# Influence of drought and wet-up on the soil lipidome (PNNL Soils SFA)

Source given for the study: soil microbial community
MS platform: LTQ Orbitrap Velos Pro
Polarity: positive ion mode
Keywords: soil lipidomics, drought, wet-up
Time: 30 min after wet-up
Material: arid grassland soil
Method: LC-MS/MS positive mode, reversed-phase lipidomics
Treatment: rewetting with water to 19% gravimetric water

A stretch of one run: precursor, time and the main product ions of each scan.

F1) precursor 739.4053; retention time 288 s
Faint (<8%) at m/z 665.4540	670.7010	711.4824	722.4561	681.4553	619.4189	655.3742	695.4702	679.4786	235.0776	275.1560	359.2241	702.5364.
Moderate (8-33%) at m/z 683.3456	703.4814	720.6017	581.3260	653.4092	637.4242.
Intense (>33%) at m/z 721.4770	671.4503	599.3629.

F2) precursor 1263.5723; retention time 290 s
Moderate (8-33%) at m/z 1129.8690	1218.2012	1217.5999	953.4697	1230.8009	776.6876	783.6325	603.1774	566.4868	1219.9122	1194.8705	782.5402	427.3253	925.8632	1082.1219	1023.0967	1228.0203	1157.4968.
Intense (>33%) at m/z 1245.6576	1201.6499	1244.9774	1231.7455.

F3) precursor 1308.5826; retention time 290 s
Moderate (8-33%) at m/z 775.3116	1290.7294	929.1403	842.2081	861.4053	756.0366	498.0152	1033.4532	497.2015	584.0430.
Intense (>33%) at m/z 671.0730	412.9630	499.1929	326.9778	585.2366	517.1996	757.1717	431.1908	603.1777	689.2512	345.0350	843.3030.

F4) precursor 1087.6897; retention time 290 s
Faint (<8%) at m/z 516.4165	961.5958	1055.7087	445.3428	711.4083	1027.4438	1019.6411	895.3835	1029.6324	417.3048	950.4282	955.7596	1018.5164	1052.6885	761.1579	779.3952	709.3850.
Moderate (8-33%) at m/z 1043.5435	1051.4982.
Intense (>33%) at m/z 1087.6794	544.4177	1069.6710.

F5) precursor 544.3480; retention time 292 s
Faint (<8%) at m/z 473.2882	417.3167	298.2061	455.2796	445.9109	400.3489	247.1260	301.1349	425.2934.
Moderate (8-33%) at m/z 499.3485	526.3795	346.1964	397.2727.
Intense (>33%) at m/z 445.2849	516.3419.

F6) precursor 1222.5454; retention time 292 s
Moderate (8-33%) at m/z 241.0759	843.4805	584.4703	861.2719	1205.6025	756.1624	412.1423	842.8159	669.9683.
Intense (>33%) at m/z 671.2448	499.0275	413.0537	326.9429	517.3112	585.1777	603.2274	757.2493	431.1375	345.1558	689.3914	1204.6963	775.3299.

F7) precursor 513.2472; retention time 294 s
Faint (<8%) at m/z 477.2460	313.1053	299.0989	445.3480	495.9263	160.9986	123.0449	469.2959	135.0581	411.1676	453.2394	301.2156	457.3176	455.3618.
Moderate (8-33%) at m/z 349.1294	331.1309	153.0343	171.0278	147.0217	317.1403.
Intense (>33%) at m/z 495.2263	335.1469.

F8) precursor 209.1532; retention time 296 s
Faint (<8%) at m/z 135.1733	163.1262	125.0745	127.0358	121.0791	133.1772	167.0935	90.9646	177.1853	118.9780	137.0578	113.1201	145.1410	132.1013	173.1273	97.0615	150.0205.
Moderate (8-33%) at m/z 151.0943	149.1536	181.0879	153.0177.
Intense (>33%) at m/z 191.1142.

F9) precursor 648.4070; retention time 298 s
Faint (<8%) at m/z 507.4770	404.2786	535.9479	450.2950	490.3485	613.4445	629.7200	562.7654	281.1217	612.4614	588.3450	545.3722	602.5694.
Moderate (8-33%) at m/z 563.4078	630.4550	422.2326	603.4456	572.4503	631.4208	309.1613.
Intense (>33%) at m/z 535.3323	620.4491.

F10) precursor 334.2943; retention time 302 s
Faint (<8%) at m/z 264.2133	246.2278	209.1047	277.2167	288.1923	298.2141	228.2324	274.2798	302.2203.
Moderate (8-33%) at m/z 286.2731	290.2567	250.1384	317.2060	278.2170	166.0858	265.1915	249.1787	306.2164	210.1323.
Intense (>33%) at m/z 316.1994	242.2244	266.1143.

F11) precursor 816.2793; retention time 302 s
Faint (<8%) at m/z 381.1147	653.1846	517.0717	680.5821	425.9941	797.9477	321.0328	703.5168	788.6785	780.5558	303.1523	748.4604	489.2777.
Moderate (8-33%) at m/z 427.0386	291.0357	562.2239	681.2292	545.1719	798.5562.
Intense (>33%) at m/z 563.1978	309.0516	399.1107.

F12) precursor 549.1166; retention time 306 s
Faint (<8%) at m/z 521.2549	521.1223	400.0927.
Intense (>33%) at m/z 549.1176.

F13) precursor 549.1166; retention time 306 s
Faint (<8%) at m/z 489.2740	512.3863	479.3392	491.3822	480.4636	503.3313	485.1717	463.3004	465.3052	461.3630	436.3426	495.3826	514.2733	447.2643	475.2666.
Moderate (8-33%) at m/z 481.2893	513.3481	521.2932	532.3491	493.2588.
Intense (>33%) at m/z 531.3406	530.3314.

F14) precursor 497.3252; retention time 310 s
Moderate (8-33%) at m/z 395.2570	171.1012	287.1272	153.0908	305.1378	135.1165	423.2522	161.0595	111.0801	405.2410	149.0958	209.0808	133.1009	413.2670	339.1946	233.0806	97.0643	289.1423.
Intense (>33%) at m/z 147.0801	479.3156	497.3309	461.3050.

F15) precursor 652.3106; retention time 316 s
Faint (<8%) at m/z 407.0251	536.5298	635.3093	291.0081	378.3617	547.2644	633.4299	563.4855	565.9733	584.3872	616.5283	519.3491	617.4722.
Moderate (8-33%) at m/z 537.2142	379.0769	634.4056.
Intense (>33%) at m/z 565.1270	495.1084	467.0869	449.1413	309.0146	477.1646.

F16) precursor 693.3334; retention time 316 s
Faint (<8%) at m/z 633.4180	648.4739	664.4736	649.4478	665.5110	506.4416	579.5007	549.5027	580.4751	624.4431	635.5108	609.4627	291.2571.
Moderate (8-33%) at m/z 674.7377	637.3235	625.3538	657.4238	676.4755	567.3994	605.3358	623.4135.
Intense (>33%) at m/z 675.4749.

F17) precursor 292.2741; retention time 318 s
Faint (<8%) at m/z 274.1851	86.0618	255.2793	118.1271	119.1441.
Moderate (8-33%) at m/z 273.2167	122.0383	242.2060	244.2863	123.0926.
Intense (>33%) at m/z 243.1900.

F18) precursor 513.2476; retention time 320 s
Faint (<8%) at m/z 153.0255	147.0219	445.2250	442.3006	171.1035	317.2390	299.1321	485.3961	459.3928	331.1476	414.3387	429.3032	313.1510	469.4140	439.2040	496.3001	411.3831	457.3094.
Moderate (8-33%) at m/z 477.2844.
Intense (>33%) at m/z 495.2621	335.1622	349.1387.

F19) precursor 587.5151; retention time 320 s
Faint (<8%) at m/z 527.3879	529.3786	299.2867	514.3903	282.3186	420.4135	501.4209.
Moderate (8-33%) at m/z 419.3849	568.7010	551.3855	316.2498	570.4073	290.3216	272.2262	242.1893	342.3273	418.3827	297.2218	543.5046	519.4043.
Intense (>33%) at m/z 569.4238	298.2350.

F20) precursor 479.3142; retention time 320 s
Faint (<8%) at m/z 443.3570	433.3333	343.2386	377.2744	357.2122	451.3562	411.2705	371.2408	409.3093	397.2537	460.3337	462.3830	405.2645	437.3384	325.2675	353.3337	275.2396.
Moderate (8-33%) at m/z 395.3080	421.2267	341.2044	423.3329.
Intense (>33%) at m/z 461.3510.

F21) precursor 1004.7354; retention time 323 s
Faint (<8%) at m/z 892.5443	969.6417	968.6116	661.5338	662.4474	944.6199	744.4514	977.7048	859.6176	835.4727	986.0076	820.6613	960.5326.
Moderate (8-33%) at m/z 891.5311	976.6528	973.6647	290.1863	705.5256	959.5799.
Intense (>33%) at m/z 986.6285	972.6854	987.6010.

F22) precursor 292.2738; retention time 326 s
Faint (<8%) at m/z 123.0260	274.1646	117.9985	247.2165	255.2684	119.0749	124.0889.
Moderate (8-33%) at m/z 122.0137	244.1520	242.1508.
Intense (>33%) at m/z 243.1740	273.2547.

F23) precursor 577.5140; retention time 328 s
Faint (<8%) at m/z 309.1850	401.1956	147.0438	133.1001	109.1009	524.2420	135.1165	521.2559	95.0853	287.1250	242.2459	297.0768	517.2545	291.2670	353.1375	147.0811	182.0203	407.1500.
Moderate (8-33%) at m/z 288.2525	289.2560.
Intense (>33%) at m/z 290.2685	542.2524.

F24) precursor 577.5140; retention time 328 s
Faint (<8%) at m/z 560.2645	542.2559	541.3196	509.2361	521.3290	549.3286	475.3296	514.2513.
Moderate (8-33%) at m/z 559.3475	288.2097.
Intense (>33%) at m/z 290.2030.

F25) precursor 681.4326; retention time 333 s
Faint (<8%) at m/z 568.4129	636.4940	393.3016	322.2202	308.2134	621.4140	645.4684	662.7093	506.4848	487.3973	664.4644	613.4665	625.3622	473.3659	523.2637	637.5691	597.4022.
Moderate (8-33%) at m/z 421.2940	663.4526.
Intense (>33%) at m/z 534.4042	653.4482.

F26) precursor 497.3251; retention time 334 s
Moderate (8-33%) at m/z 153.0907	395.2571	413.2673	135.1167	111.0801	343.1898	355.1901	129.0544	411.2521	377.2458	163.0748	123.1163	327.1952	339.1944	405.2425	287.1274.
Intense (>33%) at m/z 461.3046	147.0801	109.1008	479.3157	497.3296	171.1012.

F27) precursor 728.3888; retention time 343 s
Moderate (8-33%) at m/z 601.2599	459.1825	340.2510	411.3235	389.1276	615.3848	383.2220	709.5969	530.2489	711.3987	417.1799.
Intense (>33%) at m/z 439.3437	657.3459	710.4558	629.3195	700.4576	558.2629	346.1005	536.3354	488.2169	465.2889	683.4030.

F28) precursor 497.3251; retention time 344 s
Moderate (8-33%) at m/z 343.1895	411.2520	377.2453	123.1165	423.2529	287.1274	299.1273	327.1948	339.1942	239.0909	413.2680	393.2405	325.1789	429.2628.
Intense (>33%) at m/z 479.3147	497.3280	461.3046	109.1007	135.1165	147.0801	395.2563	355.1896.

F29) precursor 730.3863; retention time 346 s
Moderate (8-33%) at m/z 684.5251	536.3148	560.3047	348.1008	440.3619	503.2796	340.2352	658.4637	630.3116	490.2023	603.3068	465.3307.
Intense (>33%) at m/z 616.4414	701.5442	702.4935	712.4616	617.4119	439.3050	659.3591	711.4650	685.4897	631.3596.

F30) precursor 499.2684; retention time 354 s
Faint (<8%) at m/z 482.4368	317.2322	413.2876	443.2254	153.1688	365.2840	425.2952	453.3885	441.3643	397.2655	347.2076	411.3946	171.0984	293.1059	429.2771.
Moderate (8-33%) at m/z 335.1985	463.3622	147.0420	431.2684	299.1725.
Intense (>33%) at m/z 481.3213	133.0748.

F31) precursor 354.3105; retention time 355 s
Faint (<8%) at m/z 111.0799	147.0434	255.1485	199.9535	295.0380	336.3149.
Moderate (8-33%) at m/z 147.0798	148.0839.
Intense (>33%) at m/z 234.0837	299.0907	233.0802	179.0335	235.0961.

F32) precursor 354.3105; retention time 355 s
Faint (<8%) at m/z 189.0396	319.0907	312.0731	153.0630	267.0278	280.2627	296.2804	309.2090	190.0925.
Moderate (8-33%) at m/z 337.1822	234.0601	326.2710	233.1601	172.1108	154.0505	207.1274	171.1190	318.2992	322.2527	235.1339.
Intense (>33%) at m/z 336.2337	299.1854.

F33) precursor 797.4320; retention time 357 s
Faint (<8%) at m/z 646.3517	536.3071	665.4106	600.4171	751.4606	384.2675	769.4766	761.4614	553.4241	518.2732	274.1256	650.3978	668.4279	424.2708	768.4166	374.3115.
Moderate (8-33%) at m/z 753.4958	535.3283	686.3809	780.5452.
Intense (>33%) at m/z 779.4577	630.3813.

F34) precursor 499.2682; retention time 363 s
Faint (<8%) at m/z 463.2494	171.0113	453.3343	365.0575	413.2874	411.2266	441.3183	425.2637	303.2267	347.0704	293.1129	229.0830	429.4088	443.3366.
Moderate (8-33%) at m/z 133.0235	299.1138	147.0801	317.1263	153.0163	431.1909.
Intense (>33%) at m/z 481.2386	335.1253.

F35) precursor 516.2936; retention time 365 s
Faint (<8%) at m/z 480.3647	448.3614	481.3163	274.3283	484.3646	351.1513	460.3416	432.3271	488.2766	470.4066	452.6577	332.3225	472.4042	336.2000	482.3767	471.4378	454.3021	404.2210	413.9089.
Moderate (8-33%) at m/z 290.2126.
Intense (>33%) at m/z 499.3059	498.3671.

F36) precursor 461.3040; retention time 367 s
Faint (<8%) at m/z 327.2487	379.2281	307.2256	365.2372	337.1865	341.1645	415.4038	325.2552.
Moderate (8-33%) at m/z 377.2723	433.2910	461.3045	425.2927	339.2229	353.2022	391.2119	335.2375	393.2192	359.1923.
Intense (>33%) at m/z 443.3116	351.1889	405.2741	419.3129.

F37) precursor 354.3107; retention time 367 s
Faint (<8%) at m/z 190.0926	148.1206	147.0782	111.1212	318.2640	335.4093	300.1036	280.3275	298.2730	234.1783	233.1336	165.0348	299.1221	326.3555	327.0843.
Moderate (8-33%) at m/z 152.9994	189.0641	337.3002	171.0190	172.1519	154.0372.
Intense (>33%) at m/z 336.2261.

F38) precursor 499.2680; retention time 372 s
Faint (<8%) at m/z 171.0354	463.3571	431.3449	286.9767	123.1393	279.1302	425.3203	245.1512	453.3377.
Moderate (8-33%) at m/z 147.0399	299.1956	153.0450	317.1387.
Intense (>33%) at m/z 335.1679	481.2697.

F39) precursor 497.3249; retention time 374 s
Moderate (8-33%) at m/z 429.2630	423.2523	239.0911	395.2573	135.1165	147.0802	401.2681	307.1527	289.1427	411.2517	355.1902	405.2410	377.2459	339.1945	133.1008	383.2568	327.1951	343.1895	345.2049.
Intense (>33%) at m/z 497.3288	479.3154	461.3047.

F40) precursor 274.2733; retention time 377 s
Faint (<8%) at m/z 269.3087	95.1243	255.0917	218.0572	176.0305	248.7165	231.0869	203.9527	229.1601	208.1566	212.0750	215.1053	214.1676	164.1241.
Moderate (8-33%) at m/z 246.2148	271.0040	239.1015	245.2582.
Intense (>33%) at m/z 256.2961	274.2709	257.1875	217.2077.

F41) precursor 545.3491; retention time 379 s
Faint (<8%) at m/z 487.3182	443.3137	459.2430	489.3299	457.3394	513.4138	461.3439	485.3915	501.3587	510.5516	499.4470	517.2944	359.2532	475.2751	503.2228	291.2868	266.1094.
Moderate (8-33%) at m/z 509.3885	477.2606	526.3559	528.3562.
Intense (>33%) at m/z 527.3154.

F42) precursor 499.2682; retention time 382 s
Faint (<8%) at m/z 123.0314	480.3492	165.0747	334.2843	249.1581	279.0962	431.2530	135.0767	287.1001.
Moderate (8-33%) at m/z 147.0390	317.2436	153.0340	299.1333	171.0373.
Intense (>33%) at m/z 481.2687	335.1504.

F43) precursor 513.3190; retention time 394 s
Moderate (8-33%) at m/z 411.2515	393.2408	135.1167	421.2374	359.1843	113.0592	287.1274	289.1424	427.2471	459.2874	133.1011	341.1748	343.1897	221.0814	337.1793.
Intense (>33%) at m/z 251.0909	495.3094	477.2984	513.3153	277.1423	147.0801	305.1366.

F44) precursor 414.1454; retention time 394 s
Faint (<8%) at m/z 329.1701	343.2746	344.2143	359.1205	369.3055	385.3256	386.2643	288.1125	340.2938	405.8133	325.2352	353.3032.
Moderate (8-33%) at m/z 357.2010	289.1855	397.3444	290.0842	346.1581	345.2499	339.2004.
Intense (>33%) at m/z 395.2482	396.2543	358.1200.

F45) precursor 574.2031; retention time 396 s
Faint (<8%) at m/z 447.3411	537.3105	471.3920	311.0989	501.3895	353.1522.
Moderate (8-33%) at m/z 546.2508	557.3777	538.3918	529.3891	505.2986	517.4507	290.2570	369.1956	506.3059	274.2148	291.3019	489.2587.
Intense (>33%) at m/z 556.3970	555.3948	515.3432	516.3480.

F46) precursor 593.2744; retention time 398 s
Faint (<8%) at m/z 537.3276	533.4240	509.2805	465.2680	457.3192	491.2447	524.3729	549.3453	507.2827	561.3755	535.3198	521.3397	523.2900	505.2844	547.3978	401.1212	469.3502.
Moderate (8-33%) at m/z 525.3004	574.5286	576.3993	557.2624.
Intense (>33%) at m/z 575.3715.

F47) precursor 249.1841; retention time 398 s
Faint (<8%) at m/z 207.0831	213.1152	147.1120	193.1837	134.9846	165.1291	123.1328	155.1855	185.2102	137.1667	232.1133	120.9549	208.1082	175.1246	131.1604	137.8685	208.9637	191.2426.
Moderate (8-33%) at m/z 187.1204	205.1682	203.1474.
Intense (>33%) at m/z 231.1195.

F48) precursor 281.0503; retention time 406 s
Faint (<8%) at m/z 165.1952	179.1675	262.2959	184.1559	221.2535	149.1927	156.0902	155.1741	225.1309	151.1184	170.1796	163.1042	128.1325	135.1532	210.2230	196.1534	166.1575	114.1001.
Moderate (8-33%) at m/z 246.2026.
Intense (>33%) at m/z 263.2107	264.2115	245.1865.

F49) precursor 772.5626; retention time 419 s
Faint (<8%) at m/z 299.2572	97.1006	95.0851	109.1005	475.2948	123.1159	253.2524	111.1162	155.1420	175.1459	165.1639	155.1057	133.1008	137.1322.
Moderate (8-33%) at m/z 263.2363	298.2732	281.2470	307.1085	245.2258	280.2626.
Intense (>33%) at m/z 363.1712	419.2333.

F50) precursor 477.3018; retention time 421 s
Faint (<8%) at m/z 393.2381	341.1735	420.2367	391.2264	109.1004	121.1008	95.0852	375.2273	459.1828	435.2487	137.0954	135.1161	187.1465.
Moderate (8-33%) at m/z 421.2390	308.1115	309.1146	363.1686	459.2877	307.1081.
Intense (>33%) at m/z 477.3015	365.1773	364.1739.

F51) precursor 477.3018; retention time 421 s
Faint (<8%) at m/z 364.2355	419.3065	441.3301	393.3445	458.2795	409.3035	460.3509	363.2749	433.3640	449.3172	353.1877	341.2553	431.3685	407.2850	357.3496	375.2659.
Moderate (8-33%) at m/z 420.3142	459.3334	365.1872.
Intense (>33%) at m/z 421.2729.

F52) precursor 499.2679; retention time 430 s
Faint (<8%) at m/z 171.0140	431.2611	463.3243	123.0660	287.1646	279.0855	482.1745	427.2722	443.2526	295.0988.
Moderate (8-33%) at m/z 147.0401	317.1421	153.0213	299.1352.
Intense (>33%) at m/z 335.1754	481.2735.

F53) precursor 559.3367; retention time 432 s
Faint (<8%) at m/z 542.2398	274.1573	513.4306	473.3296	457.2749	489.3165	435.2726	490.3716	389.2462	531.4297	549.6594	290.2340	522.4305	524.3759	505.3309	355.1505.
Moderate (8-33%) at m/z 540.3959	523.4387	501.3688	491.3735	503.2791.
Intense (>33%) at m/z 541.3799.

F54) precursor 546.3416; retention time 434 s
Faint (<8%) at m/z 528.4667	335.3037	337.2002	499.9925	189.0851	527.3561	171.0639.
Moderate (8-33%) at m/z 529.4177.
Intense (>33%) at m/z 501.2487	353.1906	483.3343.

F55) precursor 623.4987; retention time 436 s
Faint (<8%) at m/z 606.3745	539.3558	296.1852	369.1908	537.2031	172.0455	588.4077	579.4872	280.2302	499.2654	595.4062	591.2802	535.2849	487.3211.
Moderate (8-33%) at m/z 565.3411	555.2513	587.4042	567.2446	344.2327	310.2574.
Intense (>33%) at m/z 605.3638	292.1566.

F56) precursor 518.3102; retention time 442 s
Faint (<8%) at m/z 462.2506	450.2316	433.2784	415.2044	274.1606	448.4143	290.2370	416.1871	367.1980	404.2571	456.9030	474.3670	426.2344	446.8353	339.3251	432.3855	316.3451.
Moderate (8-33%) at m/z 483.2843	353.1041	482.3503.
Intense (>33%) at m/z 501.2617	500.3123.

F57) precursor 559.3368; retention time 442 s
Faint (<8%) at m/z 503.3649	290.2361	475.3866	242.2618	355.2440	527.4755	473.3800	513.4722	489.3681	490.2877	435.1899	272.3332	550.2851	439.2674	457.4162	515.4369.
Moderate (8-33%) at m/z 540.5027	542.4276	491.3100	523.4211	501.2106.
Intense (>33%) at m/z 541.4199.

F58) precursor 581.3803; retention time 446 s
Faint (<8%) at m/z 373.2203	389.1982	411.2811	512.5114	511.3090	497.4450	377.2168	427.2857	355.2205	439.2409	523.4057.
Moderate (8-33%) at m/z 441.2628	495.3369	457.2395	445.2949	562.5306	545.4116	525.3239	479.3480	383.3299.
Intense (>33%) at m/z 513.3399	563.3823.

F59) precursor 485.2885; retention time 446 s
Faint (<8%) at m/z 105.0782	279.1279	485.2932	315.0762	153.0072	439.3263	427.3297	123.0092.
Moderate (8-33%) at m/z 466.5249	335.1205	333.0826	169.0459	147.0132	417.2216	449.3208	187.0110	429.3002	428.4176	303.1623.
Intense (>33%) at m/z 133.0193	467.3140	351.1308.

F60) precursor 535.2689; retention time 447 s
Faint (<8%) at m/z 381.3563	493.3122	489.5847	461.5470	491.3505	499.3987	463.3775	435.4023	466.4410	409.4525	341.2416	451.3493.
Moderate (8-33%) at m/z 399.2538	516.4983	343.2457	411.3297	507.3471	518.4440	479.4603	465.5364.
Intense (>33%) at m/z 517.4241	467.3315.
